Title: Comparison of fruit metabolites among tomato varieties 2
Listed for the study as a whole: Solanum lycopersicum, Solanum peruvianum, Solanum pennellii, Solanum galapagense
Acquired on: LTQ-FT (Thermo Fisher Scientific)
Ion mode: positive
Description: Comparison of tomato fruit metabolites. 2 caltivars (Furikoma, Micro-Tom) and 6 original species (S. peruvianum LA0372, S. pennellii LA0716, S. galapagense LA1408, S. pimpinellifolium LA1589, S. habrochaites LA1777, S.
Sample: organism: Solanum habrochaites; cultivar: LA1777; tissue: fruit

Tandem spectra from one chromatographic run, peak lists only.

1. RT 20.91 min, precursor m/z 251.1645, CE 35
115.123 1
117.133 3
130.126 5
135.073 1
141.119 10
157.123 12
159.207 23
175.008 6
177.209 1
187.121 4
191.178 1
193.241 1
197.211 3
205.109 8
207.265 1
209.227 2
215.138 36
223.216 1
232.993 100

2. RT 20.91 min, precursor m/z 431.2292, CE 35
124.079 9
134.900 4
164.202 5
233.018 7
236.194 9
250.138 9
250.994 27
255.277 3
268.132 47
269.109 88
274.988 8
304.726 5
310.775 5
312.176 5
327.125 8
339.386 10
353.099 5
360.036 3
361.070 7
370.999 4
398.989 10
403.274 14
413.059 100
421.854 16
422.902 11

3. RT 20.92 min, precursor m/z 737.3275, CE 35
236.111 7
253.253 26
271.128 10
382.371 5
395.388 5
412.472 18
413.468 11
431.231 6
442.462 5
454.718 9
455.380 14
471.295 19
472.397 100
485.317 7
502.220 7
516.564 7
527.349 9
528.151 7
545.158 9
574.706 10
575.424 17
592.286 4
638.214 5
644.472 8
649.398 6
663.563 4
667.155 7
668.094 6
680.350 15
681.255 12
705.130 13
718.395 8
719.420 37
720.419 12
721.423 48
722.829 6

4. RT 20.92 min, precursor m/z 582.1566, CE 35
287.089 100
288.110 97
298.180 3
298.883 5
413.413 6
420.080 8
424.258 4
432.129 7
440.277 21
441.245 3
448.891 12
450.118 48
462.224 4
466.463 6
468.299 6
474.012 5
476.427 5
478.008 4
484.652 4
492.130 6
494.153 47
501.240 4
502.006 7
507.338 6
511.203 3
515.282 6
520.252 10
537.259 4
538.281 24
546.092 13
547.232 3
552.509 4
563.709 9
564.318 72
565.239 25
572.858 8

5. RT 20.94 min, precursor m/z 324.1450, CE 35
160.046 2
162.069 41
186.142 2
204.143 68
268.275 27
270.214 5
288.116 7
306.158 100

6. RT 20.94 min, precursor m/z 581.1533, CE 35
287.086 100
329.157 1
367.229 1
368.171 3
419.072 3
431.236 2
448.983 17
548.324 1
550.695 3
562.455 3
563.461 2

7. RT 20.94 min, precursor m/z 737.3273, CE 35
238.189 10
253.260 73
272.248 16
323.343 9
376.405 9
394.337 58
412.208 100
413.327 50
455.230 16
471.329 16
472.190 79
485.181 10
489.488 10
502.423 13
503.427 8
513.054 14
528.255 13
541.923 13
542.995 9
545.344 10
574.467 11
575.617 61
648.408 17
663.313 10
666.508 15
671.627 18
680.271 15
688.615 10
693.352 24
705.309 8
713.858 8
719.406 74
720.327 44
721.324 30
723.809 10
728.291 8

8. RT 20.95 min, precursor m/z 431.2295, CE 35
124.052 13
133.149 3
177.000 7
237.284 3
251.252 12
258.191 12
268.245 36
269.286 74
275.046 5
280.276 6
281.120 2
299.264 6
301.293 9
302.234 8
310.040 5
333.311 8
340.764 6
342.385 18
345.024 4
349.142 3
355.289 5
357.327 9
358.858 5
360.146 18
361.970 8
371.182 10
394.734 5
398.456 5
399.303 10
403.016 8
413.347 100
416.239 8
421.689 2
422.363 12

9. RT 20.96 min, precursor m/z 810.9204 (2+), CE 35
308.310 2
421.186 2
439.164 2
456.200 2
538.194 2
555.201 1
626.251 2
657.560 1
666.068 13
671.147 1
679.838 27
680.452 24
681.545 1
722.610 12
723.496 2
727.667 3
728.373 2
736.026 3
736.639 100
780.232 2
787.896 11
788.553 10
793.237 6
793.937 3
801.567 4
994.350 4
995.365 2
1037.515 1
1065.489 10
1066.485 4
1136.560 1
1164.515 15
1165.520 8
1166.519 2
1221.434 7
1222.488 5

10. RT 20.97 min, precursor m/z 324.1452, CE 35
144.089 7
160.182 2
162.073 40
186.224 2
204.166 57
268.180 15
270.155 2
288.223 7
306.127 100

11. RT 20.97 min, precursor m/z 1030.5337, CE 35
366.408 8
367.442 1
376.420 4
394.425 59
412.351 100
433.285 2
556.528 1
559.392 1
574.447 31
736.354 3
868.397 1
898.622 3

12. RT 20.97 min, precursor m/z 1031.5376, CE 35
308.359 1
311.186 1
377.070 3
385.353 1
394.406 31
395.455 50
412.383 100
413.427 75
415.254 1
416.332 1
433.159 5
434.347 3
556.758 4
557.440 8
574.458 18
575.432 27
596.344 1
685.012 1
737.528 5
839.393 2
869.319 1
870.413 5
899.394 10
900.352 2
1014.630 1

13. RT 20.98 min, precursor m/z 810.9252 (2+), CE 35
308.244 2
421.210 2
439.240 2
456.240 2
538.243 3
555.326 1
665.777 7
666.452 9
671.311 3
679.759 30
680.522 29
691.166 2
722.266 8
723.077 9
727.620 6
728.532 2
736.534 100
737.367 10
763.900 2
779.587 2
788.073 19
788.906 3
792.852 3
793.608 6
801.349 2
801.967 2
994.438 4
1065.440 10
1066.443 4
1164.497 17
1165.493 11
1166.524 2
1221.466 11
1222.544 6
1223.606 2
1358.692 2

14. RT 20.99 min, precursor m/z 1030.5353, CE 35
328.304 1
339.783 1
366.270 2
376.401 1
384.387 3
385.378 1
394.411 65
412.452 100
433.218 1
555.951 3
574.368 36
736.466 6
898.457 5
1012.582 1

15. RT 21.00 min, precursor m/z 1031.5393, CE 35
325.255 1
367.126 3
385.376 2
387.109 1
394.300 49
395.368 43
398.334 1
412.361 100
413.471 75
415.431 2
421.271 2
429.986 1
433.073 5
434.324 8
556.565 7
557.305 2
574.349 27
575.329 43
737.275 8
898.364 2
899.314 5

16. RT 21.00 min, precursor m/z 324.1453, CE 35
160.148 2
162.146 39
186.159 3
204.132 63
268.177 35
270.121 3
288.202 9
306.123 100

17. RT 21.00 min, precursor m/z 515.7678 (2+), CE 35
185.237 7
229.420 6
242.715 10
256.947 8
261.138 21
279.215 44
293.342 9
295.234 11
297.057 7
303.102 12
322.832 13
333.144 10
335.077 23
337.420 9
339.151 14
353.348 100
358.333 9
361.219 11
369.242 11
371.166 19
384.251 13
405.143 17
419.854 40
427.377 7
441.189 8
453.395 8
455.264 13
461.474 13
469.375 45
479.183 26
482.890 15
484.252 15
487.229 15
488.206 9
497.257 59
614.962 10

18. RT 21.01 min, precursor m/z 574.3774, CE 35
171.222 5
173.116 2
185.146 3
197.173 9
213.210 2
225.250 3
239.190 1
251.108 3
253.282 100
255.164 1
271.179 35
300.198 1
349.218 1
366.397 8
376.418 1
384.286 2
394.325 69
412.420 96
433.206 9
556.476 1

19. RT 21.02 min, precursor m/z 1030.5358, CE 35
324.891 1
337.252 2
366.397 5
376.075 3
376.710 1
392.483 2
394.370 38
397.296 1
412.370 100
415.186 1
433.107 2
574.443 30
736.348 8
898.549 7
1012.484 2

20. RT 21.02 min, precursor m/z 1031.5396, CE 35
289.269 1
307.087 1
314.282 3
315.273 2
366.686 5
367.452 9
377.433 2
378.270 2
385.811 2
394.309 50
395.398 58
412.464 87
413.433 100
416.234 2
433.212 1
434.222 3
527.239 1
556.334 7
557.782 2
574.463 27
575.337 42
719.485 2
736.596 7
737.454 14
852.505 1
899.283 9
900.825 4
1013.555 2

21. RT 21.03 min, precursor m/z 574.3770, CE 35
169.201 2
171.148 8
173.121 3
183.166 3
185.197 4
195.217 1
197.135 6
199.161 2
213.226 2
225.278 4
239.164 1
251.220 3
253.305 100
255.290 1
262.248 1
271.231 35
349.270 2
366.332 12
376.432 2
394.385 69
412.402 92
415.201 1
433.296 11
550.575 2

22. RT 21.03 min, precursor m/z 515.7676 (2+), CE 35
182.353 14
215.318 17
218.134 20
243.178 49
250.821 17
277.308 11
304.208 25
306.459 20
318.388 43
321.312 26
323.133 61
335.221 19
341.236 29
353.143 22
383.138 44
384.283 31
405.314 29
419.467 20
433.185 39
434.334 40
435.214 23
441.753 43
447.233 14
467.464 15
469.073 91
470.406 27
479.275 20
483.213 33
490.189 40
497.272 100
498.458 31
503.355 75
506.839 26
632.716 22
692.785 31
848.548 76

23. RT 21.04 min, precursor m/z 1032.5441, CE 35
359.393 1
366.398 8
367.763 5
378.397 3
385.422 5
386.126 1
394.400 36
395.438 56
396.385 46
398.427 1
412.299 58
413.328 100
414.288 96
416.201 3
417.383 1
433.359 3
434.333 5
435.122 1
456.537 3
508.697 2
525.356 1
574.767 21
575.733 21
576.496 35
597.354 5
720.588 1
737.557 4
738.581 6
870.360 4
882.600 1
898.508 1
900.250 12
900.889 8
958.294 2
1000.173 2
1014.366 4

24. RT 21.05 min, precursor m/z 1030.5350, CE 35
361.089 1
376.432 6
394.337 50
397.101 1
412.309 100
433.291 5
556.317 2
574.433 41
736.416 5
868.654 3
898.038 4
898.805 5
1012.643 2

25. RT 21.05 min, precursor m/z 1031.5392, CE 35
366.452 6
376.176 2
385.278 3
394.434 44
395.318 43
412.381 74
413.445 100
414.400 1
433.092 4
434.414 5
526.588 1
529.539 1
557.408 5
574.312 22
575.428 39
596.455 2
671.281 1
736.300 2
737.299 2
869.482 4
899.603 8

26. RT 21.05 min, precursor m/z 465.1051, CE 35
303.080 100

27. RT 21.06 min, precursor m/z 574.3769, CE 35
169.050 2
173.218 2
182.108 2
183.168 3
185.195 3
197.196 7
199.256 1
211.151 4
213.211 2
225.284 4
239.268 1
253.239 100
255.179 2
260.313 1
271.131 33
274.234 2
286.229 1
314.193 2
349.308 2
366.326 11
376.316 2
384.430 1
394.311 64
412.327 90
413.033 1
433.312 10
550.835 2

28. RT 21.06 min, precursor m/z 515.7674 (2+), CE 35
179.090 42
207.453 27
284.148 18
303.278 18
305.475 20
306.377 16
308.241 20
312.035 26
313.172 14
322.215 28
323.333 59
335.623 18
353.120 15
374.194 32
387.004 27
404.355 17
416.161 27
425.297 47
438.077 20
446.706 26
448.915 29
451.090 17
456.118 25
469.260 24
471.093 20
484.552 18
485.431 17
488.399 18
496.103 21
497.333 100
498.099 45
506.570 32
595.260 19
633.432 16
801.161 17
817.277 17

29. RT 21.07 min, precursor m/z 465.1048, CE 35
303.133 100

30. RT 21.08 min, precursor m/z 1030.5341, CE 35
349.386 1
366.374 5
394.286 59
412.348 100
432.875 4
433.715 2
556.492 3
574.418 39
718.556 1
736.483 4
898.275 3
1012.543 3

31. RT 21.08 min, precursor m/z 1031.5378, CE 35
313.264 1
366.425 7
367.346 4
368.336 1
380.279 1
384.257 4
385.213 6
394.293 50
395.360 77
398.196 2
412.346 88
413.462 100
414.429 2
415.220 1
432.918 1
434.085 3
556.346 2
574.500 16
575.329 38
576.711 3
707.618 2
719.249 3
737.468 5
833.275 2
852.562 2
869.547 6
870.697 5
898.380 1
899.387 17
900.298 3
999.511 1
1013.190 2
1014.566 1

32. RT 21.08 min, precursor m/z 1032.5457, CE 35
368.715 2
385.424 1
394.193 3
396.227 37
399.157 2
412.249 9
413.348 13
414.405 100
435.324 2
558.503 4
574.209 2
575.676 6
576.402 44
738.480 6
870.610 5
900.376 14
901.412 3
1014.251 2

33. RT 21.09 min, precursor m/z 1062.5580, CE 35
368.360 3
381.172 1
399.293 2
412.425 1
414.450 100
417.251 3
435.296 12
456.405 1
548.355 2
558.342 2
576.402 43
596.962 2
606.396 2
738.575 10
900.394 9
1044.578 2

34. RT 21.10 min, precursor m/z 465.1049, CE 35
303.077 100

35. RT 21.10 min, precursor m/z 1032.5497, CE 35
396.336 32
414.296 100
417.356 1
433.331 2
435.144 3
456.349 1
540.363 1
558.380 3
575.519 2
576.488 36
738.400 8
870.364 3
871.423 2
900.597 19
1014.653 2

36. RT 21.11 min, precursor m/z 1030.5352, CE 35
303.264 1
307.126 2
366.284 2
376.382 2
377.383 2
379.291 2
384.281 1
394.363 57
412.450 100
415.376 2
433.015 4
454.270 2
526.553 1
556.453 3
574.403 39
595.276 1
736.402 6
868.486 3
898.465 7
1012.452 1

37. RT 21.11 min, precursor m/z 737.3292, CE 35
253.271 76
254.250 22
271.089 12
272.267 11
308.089 10
377.276 7
394.328 32
395.403 26
396.237 5
412.408 90
413.368 47
537.225 5
557.106 9
558.288 5
574.695 10
575.390 16
576.435 31
596.306 13
631.242 4
637.469 7
638.231 8
659.574 6
666.895 7
668.467 7
669.072 7
672.688 5
680.295 30
683.385 5
693.394 55
705.605 21
712.367 8
716.938 17
719.497 73
720.496 100
723.553 8
726.591 24

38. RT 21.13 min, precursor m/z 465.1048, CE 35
303.099 100
332.241 5
333.157 1
446.952 2

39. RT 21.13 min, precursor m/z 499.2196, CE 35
162.989 11
187.122 18
212.037 12
213.154 16
229.050 13
293.066 14
301.281 15
313.301 21
319.280 10
321.362 20
326.295 13
329.130 11
333.762 10
337.281 19
369.662 13
390.270 11
394.400 15
412.320 52
417.248 29
418.085 20
425.108 23
428.209 16
435.264 21
438.207 16
439.273 23
444.793 24
452.290 15
453.258 42
455.129 44
457.211 13
462.778 24
466.115 52
467.232 16
471.942 11
481.211 100
482.373 24

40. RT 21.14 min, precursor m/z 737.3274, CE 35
253.273 19
271.048 4
272.326 4
395.380 4
396.195 5
406.310 3
409.074 6
412.505 21
413.468 20
414.447 15
450.089 3
469.296 3
484.034 8
518.655 4
527.587 7
557.500 4
558.504 9
572.346 5
576.496 42
583.949 5
587.421 3
600.102 3
647.265 3
656.355 16
666.431 14
675.376 3
679.746 11
680.427 12
687.135 3
693.336 32
700.865 4
705.271 15
713.759 6
719.395 38
720.518 100
727.761 4
